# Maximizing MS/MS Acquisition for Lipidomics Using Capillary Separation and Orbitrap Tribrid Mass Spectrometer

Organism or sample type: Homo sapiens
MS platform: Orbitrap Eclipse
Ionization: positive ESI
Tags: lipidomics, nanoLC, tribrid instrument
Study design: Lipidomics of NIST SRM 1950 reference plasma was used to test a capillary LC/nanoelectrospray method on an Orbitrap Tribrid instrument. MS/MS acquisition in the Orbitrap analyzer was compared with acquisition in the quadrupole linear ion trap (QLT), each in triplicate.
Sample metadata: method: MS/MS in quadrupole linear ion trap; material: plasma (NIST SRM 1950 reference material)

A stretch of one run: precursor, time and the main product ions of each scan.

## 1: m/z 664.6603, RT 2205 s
<mz>264.2900 278.2580 282.2470 358.6940 386.9890 401.6880 414.7740 429.5240 430.0171 439.0710 439.4300 440.2560 456.8380 470.8560 472.0880 485.8310 495.3440 496.3820 498.8180 513.8201 527.8511 540.9020 551.3781 552.3840 608.4920 622.8260 646.6300</mz>
<abundance>16 13 4 5 3 5 12 5 8 6 4 18 17 4 5 3 46 100 26 31 6 33 27 82 52 27 7</abundance>

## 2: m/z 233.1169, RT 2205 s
<mz>42.9041 55.0010 56.9670 58.9950 69.0080 81.0230 93.0321 95.0761 99.0580 104.9741 109.0580 111.1190 119.0041 120.9570 123.0241 131.1631 135.0061 145.0640 147.0220 149.0231 159.0531 161.0760 163.0180 170.9970 172.8640 173.2261 175.1260 176.9740 177.9971 187.0841 191.0620 204.9090 205.2380 215.1890 217.2750 217.9090</mz>
<abundance>15 16 100 15 15 10 14 33 7 32 17 20 12 53 8 15 19 27 8 20 32 16 36 6 14 22 15 45 14 40 25 10 23 31 11 7</abundance>

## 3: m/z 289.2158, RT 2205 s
<mz>57.0540 71.0410 80.9650 83.0890 85.0470 94.9940 97.0750 98.9900 100.9620 105.1440 107.0161 109.0950 121.1140 124.8610 133.0901 135.0811 145.0860 149.1030 151.1610 156.9390 159.0740 162.9211 173.0310 177.1151 187.0251 189.0300 190.9930 201.0920 203.0431 213.2330 226.9160 228.9090 229.2760 243.2950 247.0060 271.1241</mz>
<abundance>63 32 33 18 35 35 18 100 18 21 26 36 71 20 20 29 19 35 26 18 25 17 21 26 30 23 17 24 24 21 17 46 61 59 25 67</abundance>

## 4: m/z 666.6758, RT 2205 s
<mz>266.2710 284.3240 298.3321 312.3130 368.3460 369.3221 382.4070 542.3370 542.6830 543.1230 625.0170 630.6671 648.7391</mz>
<abundance>10 22 9 4 3 10 11 3 7 4 4 9 100</abundance>

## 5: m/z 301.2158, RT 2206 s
<mz>54.9171 56.9640 57.9800 68.9951 71.0781 81.0560 83.0960 84.9590 95.1060 96.9620 99.0420 111.1160 121.1140 123.0490 131.0970 133.1210 145.1180 147.0700 149.1570 158.9960 170.9130 173.1230 175.0451 185.0410 199.2060 211.1360 217.1060 219.1801 231.1921 240.2181 240.7551 241.9030 255.0230 257.0240 259.0150 282.9861</mz>
<abundance>31 30 19 22 21 18 12 27 20 19 13 13 18 27 15 25 16 20 19 15 17 43 17 13 14 27 22 12 25 16 16 13 37 17 15 100</abundance>

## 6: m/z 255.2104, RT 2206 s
<mz>42.9581 54.9930 56.9761 68.9930 71.0760 81.0490 83.0190 85.0700 94.9730 97.1100 99.0061 107.0590 109.1470 110.9920 114.1051 121.0570 125.0830 131.0440 133.0310 135.0450 137.0810 139.0711 141.9690 149.1200 157.0390 159.0141 171.1160 172.9970 181.1031 185.0850 195.1500 199.1240 209.2060 212.9790 227.1220 237.1051</mz>
<abundance>20 47 100 78 39 44 45 25 36 49 14 18 36 25 18 24 15 20 15 34 20 14 18 16 26 25 29 21 24 26 22 100 19 19 30 29</abundance>

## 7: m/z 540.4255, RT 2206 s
<mz>73.9330 81.0370 84.0640 88.9990 102.0960 111.0400 114.0600 123.0880 132.9970 177.2190 184.0510 201.8640 203.0031 216.0291 244.9341 281.1900 284.2310 299.0900 300.2641 300.8670 301.3681 302.7591 303.2100 327.3571 334.8181 339.9010 340.2340 418.8520 487.3801 493.7790 504.3970 505.3000 507.0230 507.4620 522.4921 526.2130</mz>
<abundance>8 13 7 11 15 7 9 23 15 6 7 8 6 8 7 7 10 11 12 23 11 11 8 11 9 7 100 6 14 13 9 13 8 11 16 8</abundance>

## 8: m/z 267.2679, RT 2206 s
<mz>54.9090 56.9711 69.0141 73.0080 81.0250 83.0030 92.9880 95.0910 97.0260 98.9990 100.9260 105.0980 107.0231 109.0510 111.1390 118.9940 121.0830 123.1060 133.1071 135.0640 137.1570 147.0740 149.0210 151.1530 152.9951 163.0701 165.0811 169.1181 179.0380 189.0301 193.0870 207.0090 211.2200 225.0081 231.1990 249.0840</mz>
<abundance>10 100 25 10 18 11 6 26 18 22 15 6 13 23 14 11 15 14 13 11 14 9 15 18 10 8 15 14 13 7 18 11 6 18 6 16</abundance>

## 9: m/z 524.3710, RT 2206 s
<mz>86.0330 104.1021 184.0480 341.1960 506.3950 524.3740</mz>
<abundance>6 70 100 5 12 55</abundance>

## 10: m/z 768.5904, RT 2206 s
<mz>86.0750 184.0350 185.1370 628.5231</mz>
<abundance>4 100 17 5</abundance>

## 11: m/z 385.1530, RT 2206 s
<mz>57.0160 73.0970 74.0770 74.9620 93.1291 101.0680 111.1090 149.0440 149.9221 150.9480 161.9160 164.9181 167.0300 168.9401 220.9420 221.9511 222.9211 225.0181 226.1360 227.0370 227.7861 229.0360 238.9921 239.9230 241.0341 245.9400 282.8350 297.0060 298.0480 299.0200 301.1690 315.2591 331.0221 358.7060 359.1270 369.1220</mz>
<abundance>5 22 5 4 4 4 9 23 7 12 4 4 19 12 21 7 29 57 26 100 7 15 29 9 44 4 4 6 12 11 28 7 8 27 6 5</abundance>

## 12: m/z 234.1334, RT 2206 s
<mz>54.9420 56.9940 68.9621 70.9930 84.9810 89.0301 92.9670 99.0150 101.0690 107.9330 111.0540 127.0960 129.0461 147.0870 152.8221 154.9400 173.0870 177.8480 178.1721 192.0960 197.8430 198.9740 206.0730 216.1440 217.1830 217.9901</mz>
<abundance>17 16 3 8 4 18 10 7 15 3 70 3 14 7 4 90 100 6 4 3 3 9 8 9 97 3</abundance>

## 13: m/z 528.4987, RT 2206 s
<mz>71.0580 85.0880 102.0530 104.1100 184.0100 402.9580 510.4500</mz>
<abundance>5 9 100 12 12 3 3</abundance>

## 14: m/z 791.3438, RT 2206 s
<mz>86.0680 146.8601 184.0460 264.2281 314.3580 315.2900 444.6871 733.5251 775.4221</mz>
<abundance>4 3 100 5 30 33 3 4 12</abundance>

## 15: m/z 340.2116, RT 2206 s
<mz>54.9060 56.9700 58.9450 66.9990 69.0660 70.9890 81.0640 83.0901 85.0840 94.9430 96.1010 97.0670 98.0810 102.1021 109.1151 110.0721 111.0421 123.0240 149.0660 151.1740 164.9750 175.0701 182.2000 192.9760 209.2170 210.0901 213.0990 221.0370 227.1740 249.1900 267.0820 267.8521 276.7300 283.2180 284.1360 305.1760</mz>
<abundance>15 100 19 15 24 34 22 37 21 27 23 19 15 21 14 13 38 21 15 14 46 15 25 20 26 34 46 25 59 43 31 15 23 26 18 20</abundance>

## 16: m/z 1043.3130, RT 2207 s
<mz>356.6870 383.6640 384.7580 399.6810 400.9850 425.7771 426.8750 439.6710 441.7810 442.8870 467.7540 468.9250 483.7331 484.1660 493.0570 506.7570 510.9590 511.5221 518.9800 522.7280 526.3540 532.1140 542.9581 545.0161 550.8420 552.0010 552.9531 562.8981 585.0520 593.6071 602.2150 639.4180 691.4800 698.1880 699.0450 776.7600</mz>
<abundance>34 14 59 33 9 8 39 9 32 9 15 45 24 11 10 12 72 13 12 12 51 11 10 11 9 32 100 11 28 10 8 9 11 10 10 12</abundance>

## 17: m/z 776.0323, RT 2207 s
<mz>146.8780 354.8320 386.8080 401.2810 401.8360 402.6880 417.8310 419.2680 428.9710 429.9260 443.8800 444.8130 468.7380 469.7720 470.8230 471.7231 486.1430 486.7930 502.8900 512.8271 513.6770 514.0540 516.8400 517.7470 518.7350 526.5421 544.9470 545.8190 566.9500 581.9980 594.8461 598.9510 607.8300 608.9041 718.8331 719.2330</mz>
<abundance>31 33 27 25 48 27 24 27 96 73 47 37 24 26 27 68 29 24 22 44 36 90 27 70 33 24 46 97 22 100 31 31 25 36 40 28</abundance>

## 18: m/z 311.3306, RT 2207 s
<mz>56.9821 68.9890 71.0881 73.0480 85.0140 91.0220 95.1230 97.0320 109.1001 149.1051 209.1300 221.0361 225.0670 227.0220 238.9820 293.2260</mz>
<abundance>14 8 6 20 4 18 4 6 4 4 3 63 33 4 100 5</abundance>

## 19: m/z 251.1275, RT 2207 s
<mz>57.0090 59.0370 81.0140 94.9830 98.9981 109.1460 120.0871 137.0630 148.9830 153.0880 163.0640 191.0470 195.1441 209.0641 232.8880 233.2740</mz>
<abundance>17 100 4 13 21 4 8 4 26 4 3 4 3 6 8 7</abundance>

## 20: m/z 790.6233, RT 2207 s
<mz>85.9830 184.0251 185.0020 186.0550 731.3530</mz>
<abundance>4 100 20 11 4</abundance>

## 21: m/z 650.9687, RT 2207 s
<mz>264.2550 265.1780 283.2341 341.0791 354.2780 356.4370 372.7050 381.2670 381.7241 382.2370 382.8900 383.9761 391.8541 396.4780 397.6821 398.7410 423.6920 424.0321 438.7331 439.9711 441.8130 453.7100 465.7711 466.3201 498.7350 507.7641 508.0810 512.0891 522.8510 525.7681 531.0341 550.0380 550.5840 581.9790 590.0911 631.6930</mz>
<abundance>24 13 8 8 15 8 15 16 35 9 8 8 8 10 17 17 15 33 18 7 14 7 53 11 10 32 8 11 35 8 12 100 15 34 9 15</abundance>

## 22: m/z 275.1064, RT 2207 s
<mz>55.0170 56.9990 69.0010 70.9940 81.0970 93.1181 105.0170 107.0080 108.9471 110.9541 119.0820 121.0351 123.0520 133.1241 135.0790 137.0221 145.0680 147.0880 149.0601 151.1020 159.0021 163.1540 173.0301 175.1911 177.1480 179.8351 189.0620 197.0511 201.1591 205.1801 215.2051 217.2341 219.1440 229.2330 257.2200 257.9680</mz>
<abundance>8 11 6 13 12 8 100 6 12 9 6 12 35 8 10 13 7 4 13 6 8 5 9 5 9 4 6 50 8 4 4 8 5 8 35 7</abundance>

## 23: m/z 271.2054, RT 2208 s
<mz>54.9141 57.0350 66.9001 69.0360 71.0620 81.0460 82.9721 88.1050 94.9900 99.0630 103.0690 109.1271 117.1350 119.0711 121.1271 123.1500 130.0380 133.1310 140.9971 141.9861 145.0670 147.0770 154.9991 157.0691 169.0680 171.0651 175.2090 187.2160 189.2380 201.2060 211.1500 215.0241 225.1081 228.9570 235.2531 253.0961</mz>
<abundance>40 82 14 30 27 33 31 38 33 25 13 62 13 21 21 39 34 20 21 77 20 57 31 14 29 14 14 19 23 19 31 31 21 100 13 59</abundance>

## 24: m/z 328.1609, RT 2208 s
<mz>57.0740 69.0140 71.0971 86.0260 90.0890 91.0660 95.0220 99.0400 111.0491 152.9541 154.0270 221.0220 225.0641 232.9721 234.1280 238.2081 239.0571 244.1791 293.3170 310.2561</mz>
<abundance>15 7 4 4 5 5 4 23 4 4 6 69 43 3 5 3 100 5 4 4</abundance>

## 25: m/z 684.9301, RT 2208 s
<mz>91.0830 109.0660 149.0390 167.0070 224.8850 225.9890 284.9180 299.1030 299.9921 355.0231 356.1680 358.9810 359.6810 360.0001 369.3620 383.1230 411.3730 419.0160 425.4810 426.8201 428.9630 429.3070 430.1641 439.3160 447.3760 468.7780 489.6720 510.9010 518.6620 518.9880 552.2280 552.9061 553.3970 620.9841 648.5090 666.4540</mz>
<abundance>18 7 18 10 10 9 8 14 11 13 18 100 20 23 13 16 23 9 9 11 10 8 48 7 7 19 7 12 11 12 10 11 8 21 10 7</abundance>

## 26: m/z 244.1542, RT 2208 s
<mz>54.9120 69.0160 72.9311 83.0660 94.9600 112.0260 114.1520 131.8910 157.9411 159.9390 181.0111 187.8871 197.8830 216.1490 226.0101 233.9271 244.1570</mz>
<abundance>66 3 21 100 6 7 5 4 4 17 4 4 3 13 7 3 39</abundance>

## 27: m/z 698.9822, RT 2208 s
<mz>72.9701 148.9780 150.0100 167.0430 167.8680 221.1121 221.8810 222.2080 224.9581 226.1270 226.9080 238.8010 239.1620 240.1400 295.1151 296.1170 298.9781 299.7591 300.2140 314.1181 355.0640 356.2250 369.1431 370.1771 398.7540 430.6890 514.8340 530.0090 532.9510 546.9250 556.8871 589.0450 634.9110 635.2110 635.8591 638.9830</mz>
<abundance>16 33 8 29 8 79 10 22 88 48 13 17 100 44 38 44 70 28 10 15 8 7 13 23 10 6 22 10 18 12 30 9 22 17 11 10</abundance>

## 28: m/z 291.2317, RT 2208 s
<mz>56.9801 58.9090 69.0810 81.0120 83.0860 85.0790 89.0480 95.0340 97.0331 98.9361 105.0090 107.0560 111.0390 112.9720 120.9520 123.0360 132.8891 135.0270 147.0700 149.0240 151.0000 161.1581 163.0690 173.1920 179.0920 188.9631 197.1180 199.0991 212.9700 213.2720 231.2071 245.1260 248.9991 255.1971 263.1420 273.2830</mz>
<abundance>29 12 12 8 7 18 9 9 8 6 32 13 13 7 100 25 5 12 6 12 6 9 7 9 8 7 41 11 9 14 10 11 13 18 5 17</abundance>

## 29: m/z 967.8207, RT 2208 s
<mz>183.8711 184.1841 185.1490 185.9551 546.3511 547.2490 627.6720 721.3480</mz>
<abundance>15 100 21 7 3 3 3 4</abundance>

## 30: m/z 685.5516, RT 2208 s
<mz>73.0130 85.0450 149.1111 184.0200 221.1480 225.0211 284.1880 354.9330 355.9760 358.9071 359.9320 370.4171 379.2180 412.2200 419.0001 430.0520 440.2130 440.6720 468.4630 502.4670 570.6351</mz>
<abundance>5 6 4 23 4 3 4 5 8 6 7 3 3 4 3 8 3 3 8 4 100</abundance>

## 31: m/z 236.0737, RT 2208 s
<mz>44.9060 55.9450 56.9881 57.9781 73.9620 76.9470 95.1320 102.1290 104.0230 105.0481 122.9560 133.1481 135.0300 141.0870 159.1340 171.0881 179.0730 180.1410 218.1410 218.9821 221.1971</mz>
<abundance>4 19 32 12 4 13 42 11 20 14 4 8 4 52 3 3 13 34 7 100 3</abundance>

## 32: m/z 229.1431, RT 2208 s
<mz>54.9510 69.0051 73.0630 83.0020 88.0820 95.1161 97.0811 100.1090 105.0451 108.0391 114.0650 115.0370 151.0651</mz>
<abundance>7 16 3 5 4 5 3 100 5 7 12 7 6</abundance>

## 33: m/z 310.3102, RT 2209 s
<mz>56.9770 58.9170 59.9391 67.0460 68.9830 70.9810 71.9671 81.0630 82.9761 93.0630 95.1340 97.0800 99.1241 101.0310 110.9960 114.0450 117.0080 120.9891 123.1050 124.1230 124.9860 128.1090 136.0970 137.1670 141.9020 149.1751 163.1301 177.1040 191.1850 195.0180 226.2690 233.1501 250.1411 264.9880 275.2480 293.0930</mz>
<abundance>42 74 19 17 38 22 8 14 34 8 15 47 8 100 18 14 14 9 28 9 10 12 8 18 11 16 11 8 13 13 8 8 9 14 33 27</abundance>

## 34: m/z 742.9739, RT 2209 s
<mz>184.0810 359.0521 383.1470 383.8360 398.9960 411.2821 411.9380 425.7811 426.6670 427.1010 440.7390 454.0160 467.5510 467.8860 468.8841 469.3710 469.7460 483.0340 495.0331 495.8150 496.1811 505.7810 510.7881 511.1490 524.9871 537.8521 538.3531 543.0710 546.8781 551.1620 553.8160 570.3531 577.9230 618.7361 619.8571 620.2370</mz>
<abundance>100 9 6 11 9 8 15 9 24 8 13 34 11 6 29 8 6 7 8 45 24 7 59 13 16 73 15 7 8 9 8 15 14 11 88 12</abundance>

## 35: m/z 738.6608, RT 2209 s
<mz>71.0670 80.9890 83.0600 86.0490 95.1051 122.9801 124.0610 155.0810 184.0730 184.9630 208.1000 313.2211 439.3690 440.2951 440.6790 441.4490 465.3040 466.3461 466.7160 467.3971 468.4100 469.3090 493.3310 494.5310 495.3600 521.4680 522.4930 523.5090 535.9330 550.4241 550.8710 551.5710 599.4630 628.7640 681.5640 684.4980</mz>
<abundance>5 13 5 10 8 4 5 5 100 18 5 9 12 27 8 29 9 19 9 41 15 18 12 28 17 5 14 22 9 16 7 34 9 5 7 6</abundance>

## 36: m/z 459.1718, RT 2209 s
<mz>70.9511 72.9880 73.9480 91.0510 95.0860 96.9240 102.0840 122.9920 149.0850 150.0280 158.9450 166.9970 167.9800 221.1260 222.0480 225.0361 225.9400 227.0161 228.0440 239.0240 240.0590 246.1961 267.2980 282.0350 295.1620 295.8550 296.2000 299.1000 300.1040 310.3150 313.1460 355.9910 369.8800 370.2760 383.0291 383.4420</mz>
<abundance>8 28 10 29 15 7 8 11 66 41 97 77 37 46 54 100 65 17 16 89 59 13 13 24 19 11 14 54 94 12 9 10 9 8 9 72</abundance>

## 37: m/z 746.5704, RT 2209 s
<mz>86.1140 184.1051 286.2281 605.5861 622.5240</mz>
<abundance>3 100 27 4 3</abundance>

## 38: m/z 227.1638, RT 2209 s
<mz>54.9501 56.8921 69.0201 73.0281 83.1050 95.0100 100.0640 107.0770 121.0940 209.1030</mz>
<abundance>100 5 4 18 51 4 5 3 3 6</abundance>

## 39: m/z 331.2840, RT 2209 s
<mz>54.9551 57.0490 69.0541 73.0340 81.0790 83.0801 84.9751 91.0990 91.9850 95.1060 97.0720 99.0300 100.9571 108.0051 108.8930 111.1230 116.8970 121.1080 123.0010 147.1670 171.0460 172.9741 174.9070 177.1171 189.0861 193.1970 216.9921 228.8070 229.1700 233.0590 239.2250 257.0430 271.1121 274.9440 285.2881 313.3631</mz>
<abundance>11 20 8 7 13 9 7 9 5 15 5 100 6 14 14 11 4 8 9 5 5 4 6 5 5 5 4 8 10 6 5 5 15 5 5 20</abundance>

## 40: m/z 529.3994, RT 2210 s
<mz>86.0240 104.1281 184.0840 346.4271 511.4260</mz>
<abundance>6 75 100 4 19</abundance>
